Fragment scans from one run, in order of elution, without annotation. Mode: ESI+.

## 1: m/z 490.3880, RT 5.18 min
m/e  I
490.381  1.00
393.307  0.06
371.239  0.30
100.113  0.43
83.087  0.07

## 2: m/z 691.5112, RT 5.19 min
m/e  I
656.490  1.00
631.411  0.33
529.489  0.40
413.270  0.26
413.258  0.26
384.345  0.26
369.344  0.75
301.136  0.23
184.068  0.24
59.063  0.23

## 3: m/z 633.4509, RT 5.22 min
m/e  I
633.446  0.35
615.494  0.03
383.332  1.00
369.355  0.02
341.178  0.02

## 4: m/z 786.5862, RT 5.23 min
m/e  I
786.588  1.00
769.558  0.03
768.585  0.19
751.549  0.07
733.534  0.05
715.524  0.02
383.207  0.04
370.351  0.02
369.351  0.28
368.337  0.01
367.336  0.13
365.197  0.03
185.076  0.01
184.073  0.11

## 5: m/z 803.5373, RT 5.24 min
m/e  I
785.587  1.00
185.076  0.03
184.074  0.19

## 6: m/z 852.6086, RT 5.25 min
m/e  I
852.608  0.95
835.531  0.05
834.597  1.00
575.503  0.33
184.073  0.21

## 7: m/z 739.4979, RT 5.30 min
m/e  I
730.490  0.08
704.521  0.21
680.440  1.00
606.488  0.11
606.476  0.08
606.460  0.12
556.446  0.08
503.292  0.16
385.349  0.13
368.342  0.08
367.338  0.08
219.172  0.18
217.159  0.07
162.957  0.07

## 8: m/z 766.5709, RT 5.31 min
m/e  I
766.565  1.00
749.545  0.14
749.515  0.10
748.534  0.10
731.543  0.10
713.531  0.06
615.490  0.05
493.271  0.05
384.335  0.06
383.328  0.38
369.354  0.14
367.335  0.17
363.181  0.04
184.076  0.04

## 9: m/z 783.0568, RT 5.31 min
m/e  I
783.049  1.00
765.517  0.14
764.563  0.13
747.532  0.06
695.493  0.06
565.343  0.07
564.338  0.25
518.496  0.05
506.359  0.06
383.334  0.17
370.373  0.08
367.329  0.04
219.177  0.10
184.077  0.12

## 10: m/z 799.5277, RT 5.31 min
m/e  I
799.526  1.00
782.522  0.02
781.561  0.10
680.425  0.01
650.419  0.02
392.287  0.18
391.315  0.01
391.284  0.16
279.156  0.01
217.159  0.02
185.076  0.01
184.073  0.05
167.035  0.02
149.023  0.04

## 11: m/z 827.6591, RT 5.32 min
m/e  I
809.588  1.00
185.076  0.03
184.074  0.19

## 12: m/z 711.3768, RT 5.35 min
m/e  I
711.381  0.16
655.311  1.00
637.303  0.35
599.252  0.04
581.237  0.06
449.150  0.08
431.142  0.10
403.186  0.04
401.127  0.02
393.093  0.02
385.175  0.07
371.202  0.07
347.131  0.03
285.119  0.05

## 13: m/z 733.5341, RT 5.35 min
m/e  I
716.548  0.07
716.491  0.03
715.530  0.05
698.510  0.03
697.498  0.03
677.294  1.00
540.490  0.04
383.331  0.32
369.353  0.16
333.214  0.04
219.212  0.02
184.073  0.02

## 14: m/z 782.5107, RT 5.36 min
m/e  I
765.523  0.28
764.558  0.65
747.531  0.25
729.528  0.20
589.477  0.17
564.340  0.99
383.332  1.00
369.353  0.69
367.337  0.43
346.176  0.67
260.166  0.18
219.175  0.80
217.159  0.42
184.074  0.53

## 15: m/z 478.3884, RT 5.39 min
m/e  I
478.386  0.81
461.431  0.03
429.247  0.02
418.151  0.03
383.334  0.16
373.249  0.03
365.321  0.04
355.336  0.06
88.113  1.00
88.079  0.05

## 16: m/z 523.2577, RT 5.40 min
m/e  I
523.261  1.00
505.342  0.02
443.353  0.02
253.130  0.05
215.082  0.08
159.081  0.46
159.024  0.08
145.071  0.02
145.063  0.04
133.063  0.02
131.084  0.06
131.048  0.04
117.071  0.02
107.048  0.03

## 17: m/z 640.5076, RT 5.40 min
m/e  I
640.507  0.36
623.492  0.04
623.351  1.00
605.480  0.22
567.243  0.03
511.184  0.05
510.191  0.06
369.353  0.42
367.335  0.03
313.273  0.06
293.213  0.06
250.176  0.04
243.210  0.03
237.112  0.03

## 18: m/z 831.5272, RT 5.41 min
m/e  I
831.524  1.00
828.847  0.02
813.609  0.17
786.503  0.56
702.374  0.02
568.339  0.05
378.167  0.02
350.170  0.03
219.175  0.08
185.075  0.01
184.072  0.03
163.111  0.02

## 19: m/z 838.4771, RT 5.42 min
m/e  I
838.482  1.00
827.569  0.01
826.590  0.02
820.616  0.11
820.572  0.09
809.578  0.02
808.606  0.01
779.524  0.02
779.499  0.01
778.511  0.01
655.526  0.01
431.351  0.39
369.350  0.01
184.074  0.06

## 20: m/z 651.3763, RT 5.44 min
m/e  I
651.373  0.46
616.503  1.00
615.499  0.07
598.496  0.24
595.316  0.51
370.360  0.08
369.351  0.12
338.272  0.12
336.264  0.06
335.258  0.11
271.219  0.10
253.124  0.11
231.079  0.11
215.145  0.14

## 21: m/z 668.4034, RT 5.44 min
m/e  I
651.380  1.00
633.507  0.02
615.487  0.02
595.319  0.46
539.254  0.10
533.408  0.04
369.350  0.05
309.187  0.03
253.121  0.08
251.110  0.04
231.076  0.07
215.144  0.06
175.013  0.03
159.083  0.08

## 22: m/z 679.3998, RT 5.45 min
m/e  I
621.408  0.07
621.353  0.17
621.327  0.07
619.446  0.07
383.335  0.06
370.358  0.06
369.349  0.14
340.356  1.00
310.161  0.05
59.063  0.34

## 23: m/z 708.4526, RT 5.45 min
m/e  I
691.554  0.14
691.519  0.23
690.397  0.50
649.500  0.18
632.340  0.22
621.350  0.90
383.319  0.10
369.355  0.32
368.386  0.10
367.380  0.07
281.127  0.09
259.210  0.22
184.072  0.11
88.114  1.00

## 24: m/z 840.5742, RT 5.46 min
m/e  I
840.575  1.00
822.600  0.19
789.543  0.01
780.556  0.02
605.466  0.01
489.405  0.01
433.362  0.01
433.344  0.01
432.353  0.03
431.352  0.02
391.275  0.01
369.347  0.01
184.073  0.10

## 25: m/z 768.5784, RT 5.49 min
m/e  I
768.572  0.84
751.543  0.13
733.538  0.22
715.520  0.04
384.337  0.04
383.332  0.22
383.205  0.06
369.350  1.00
367.334  0.10
365.193  0.09
347.183  0.05
161.132  0.02

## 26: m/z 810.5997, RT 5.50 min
m/e  I
810.594  1.00
792.585  0.46
757.548  0.02
627.497  0.01
369.351  0.03
184.073  0.15

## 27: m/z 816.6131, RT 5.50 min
m/e  I
816.605  1.00
799.509  0.02
798.597  0.81
763.525  0.02
429.371  0.02
362.166  0.02
219.176  0.02
184.074  0.18

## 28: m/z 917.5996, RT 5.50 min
m/e  I
917.606  1.00
808.614  0.20
770.510  0.13
759.480  0.07
631.323  0.11
575.262  0.16
552.342  0.15
524.276  0.15
471.372  0.15
471.330  0.10
470.365  0.40
469.365  0.24
468.208  0.11
219.175  0.33

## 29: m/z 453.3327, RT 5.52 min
m/e  I
453.333  1.00
436.388  0.01
435.400  0.07
435.380  0.13
239.150  0.03
187.037  0.21
102.133  0.01
88.112  0.01

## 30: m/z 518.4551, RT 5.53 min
m/e  I
518.458  1.00
501.392  0.04
488.907  0.02
483.403  0.02
483.383  0.07
431.348  0.10
385.348  0.33
367.335  0.50
255.213  0.03
213.159  0.04
161.130  0.03
159.119  0.03
133.104  0.02
88.114  0.27

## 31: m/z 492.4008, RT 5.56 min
m/e  I
492.404  0.46
475.297  0.65
429.372  0.16
419.236  0.41
363.173  0.59
307.109  0.23
306.156  0.03
251.047  0.29
102.128  1.00
71.091  0.03

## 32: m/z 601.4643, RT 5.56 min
m/e  I
584.433  0.54
583.502  0.38
583.454  0.15
566.413  0.23
386.352  0.31
370.351  0.80
369.350  1.00
368.352  0.27
233.110  0.10
215.108  0.09
148.116  0.08

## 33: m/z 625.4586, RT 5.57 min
m/e  I
625.456  1.00
608.457  0.02
607.450  0.03
590.479  0.11
572.481  0.01
498.406  0.02
383.317  0.01
370.348  0.01
369.354  0.08
367.342  0.02
259.202  0.01
257.221  0.02
181.053  0.04
59.064  0.01

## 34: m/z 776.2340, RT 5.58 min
m/e  I
776.230  1.00
741.193  0.17
519.141  0.04
503.109  0.15
445.120  0.23
429.086  0.19
371.101  0.39
355.070  0.37
341.019  0.13
299.061  0.03
297.081  0.06
281.053  0.12
267.000  0.04
223.062  0.06

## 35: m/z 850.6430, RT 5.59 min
m/e  I
832.582  1.00
791.508  0.07
667.516  0.03
184.073  0.23

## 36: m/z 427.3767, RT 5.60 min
m/e  I
427.371  0.92
410.412  0.10
315.261  0.36
203.135  0.17
185.117  1.00
121.100  0.18
59.065  0.04

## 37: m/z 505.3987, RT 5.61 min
m/e  I
505.396  1.00
470.378  0.44
470.206  0.10
408.338  0.02
149.024  0.04
59.063  0.51

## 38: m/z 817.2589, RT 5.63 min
m/e  I
817.262  1.00
800.567  0.21
800.531  0.36
800.488  0.16
799.605  0.64
730.526  0.51
688.389  0.15
564.373  0.12
369.348  0.11
318.190  0.12
219.174  0.87
184.074  0.22
179.108  0.38
59.063  0.12

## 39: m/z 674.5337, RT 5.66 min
m/e  I
674.529  0.46
657.474  0.09
656.530  0.04
639.497  1.00
621.495  0.17
371.361  0.05
370.341  0.06
369.355  0.15
359.256  0.05
339.288  0.24
337.274  0.28
285.219  0.08
267.211  0.08
241.194  0.06

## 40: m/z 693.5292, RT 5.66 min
m/e  I
693.532  1.00
676.533  0.43
675.546  0.06
640.518  0.05
573.301  0.03
370.349  0.02
369.352  0.10
340.290  0.04
339.288  0.09
339.276  0.06
282.280  0.37
184.075  0.16
149.131  0.04
143.121  0.03

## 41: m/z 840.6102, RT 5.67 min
m/e  I
822.603  1.00
808.582  0.02
805.565  0.05
782.600  0.04
781.552  0.03
580.530  0.04
449.362  0.02
369.353  0.06
367.324  0.03
219.175  0.18
203.141  0.04
184.073  0.33

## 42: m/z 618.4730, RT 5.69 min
m/e  I
618.476  0.38
601.448  0.04
383.326  0.03
369.351  1.00
215.179  0.03
203.183  0.03
88.112  0.03

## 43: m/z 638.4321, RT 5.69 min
m/e  I
638.434  1.00
621.309  0.92
565.250  0.17
509.184  0.17
453.121  0.06
335.180  0.04
271.203  0.02
223.055  0.03
88.114  0.19

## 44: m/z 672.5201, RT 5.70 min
m/e  I
655.444  0.99
654.521  0.06
637.508  0.04
637.482  0.22
619.491  0.04
612.458  0.26
568.431  0.15
414.333  0.04
370.359  0.04
369.351  1.00
351.262  0.06
337.273  0.06
217.191  0.06
121.098  0.03

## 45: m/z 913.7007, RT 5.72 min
m/e  I
896.612  0.02
878.656  0.03
826.592  1.00
808.580  0.76
806.505  0.02
184.074  0.12

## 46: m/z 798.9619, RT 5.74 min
m/e  I
780.563  0.13
780.536  0.07
763.565  0.08
745.595  0.02
408.302  0.06
391.283  1.00
369.350  0.07
279.158  0.09
261.149  0.04
184.073  0.08
167.033  0.06
149.023  0.28
113.133  0.02

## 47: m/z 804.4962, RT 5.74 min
m/e  I
787.534  0.42
786.579  0.02
731.473  0.05
222.182  0.08
221.180  0.43
220.178  1.00
219.175  0.92
184.072  0.04

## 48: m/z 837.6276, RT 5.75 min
m/e  I
837.630  1.00
822.483  0.11
820.558  0.02
819.609  0.35
801.590  0.04
779.500  0.04
778.549  0.03
777.497  0.03
654.569  0.04
430.385  0.02
392.290  0.02
369.349  0.03
217.162  0.02
184.076  0.12

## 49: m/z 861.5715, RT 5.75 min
m/e  I
844.544  0.33
801.535  0.65
770.505  0.59
743.444  0.31
742.440  0.18
687.381  0.55
686.379  0.18
631.318  0.65
575.273  0.21
552.341  0.22
524.266  0.27
519.206  0.26
468.223  0.18
219.173  1.00

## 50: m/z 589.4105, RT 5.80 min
m/e  I
589.416  1.00
572.428  0.15
554.425  0.02
533.346  0.16
485.413  0.07
429.368  0.02
370.354  0.23
369.350  0.25
313.276  0.02
259.203  0.01
257.228  0.01
161.132  0.02
59.063  0.28

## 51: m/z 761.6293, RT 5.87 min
m/e  I
761.623  0.19
703.575  1.00
184.073  0.26

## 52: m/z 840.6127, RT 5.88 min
m/e  I
840.608  1.00
822.601  0.57
782.568  0.88
781.561  0.02
184.073  0.19

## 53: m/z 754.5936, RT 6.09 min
m/e  I
737.568  0.05
719.554  0.10
701.547  0.09
695.464  0.30
571.469  0.22
565.518  0.11
549.488  0.08
385.340  0.05
384.332  0.06
383.331  0.12
370.357  0.06
369.352  0.21
368.339  0.04
367.336  1.00

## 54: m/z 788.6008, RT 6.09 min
m/e  I
788.592  1.00
771.556  0.03
770.597  0.02
753.561  0.06
735.550  0.04
717.544  0.03
603.527  0.02
371.355  0.03
370.353  0.05
369.351  0.75
367.336  0.03
367.212  0.02
349.199  0.03
184.073  0.04

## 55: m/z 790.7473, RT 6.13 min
m/e  I
790.745  0.03
773.590  0.02
773.539  0.03
755.564  0.03
737.574  0.03
732.549  1.00
730.507  0.05
421.196  0.03
404.388  0.30
371.357  0.07
370.355  0.09
369.352  0.97
367.336  0.03
184.072  0.17

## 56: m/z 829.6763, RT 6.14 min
m/e  I
829.668  1.00
826.891  0.07
812.607  0.03
811.669  0.03
811.618  0.08
811.577  0.05
771.569  0.07
770.476  0.80
769.471  0.09
646.487  0.64
645.485  0.09
624.498  0.06
369.344  0.03
184.073  0.19

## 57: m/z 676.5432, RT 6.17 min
m/e  I
676.544  0.33
641.515  1.00
623.497  0.22
616.178  0.09
370.363  0.05
369.350  0.11
367.337  0.05
359.259  0.10
339.293  0.49
337.274  0.06
285.222  0.11
285.213  0.04
243.203  0.03
201.163  0.03

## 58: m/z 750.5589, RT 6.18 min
m/e  I
750.562  1.00
733.541  0.40
732.550  0.08
715.530  0.20
697.536  0.06
589.479  0.06
383.326  0.67
382.227  0.06
369.352  0.49
367.338  0.15
365.206  0.07
347.187  0.10
329.174  0.05
184.073  0.09

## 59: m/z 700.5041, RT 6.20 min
m/e  I
700.514  0.06
700.496  0.06
683.514  0.05
683.475  0.35
682.559  1.00
682.483  0.05
538.521  0.11
520.508  0.43
504.514  0.04
502.501  0.11
490.504  0.04
282.284  0.05
264.269  0.38
119.087  0.04

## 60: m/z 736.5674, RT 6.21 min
m/e  I
736.565  1.00
719.558  0.08
707.023  0.04
696.464  0.03
683.541  0.13
551.414  0.03
534.538  0.03
534.511  0.04
516.512  0.03
384.333  0.04
383.330  0.22
369.352  0.14
367.335  0.10
184.073  0.07

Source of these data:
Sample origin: Rattus norvegicus
Material: plasma
Treatment: caloric restriction 40%
Feeding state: Fast
Time: 52 weeks of diet
Genotype: high capacity runner
Method: reversed phase LC-QTOF
Title: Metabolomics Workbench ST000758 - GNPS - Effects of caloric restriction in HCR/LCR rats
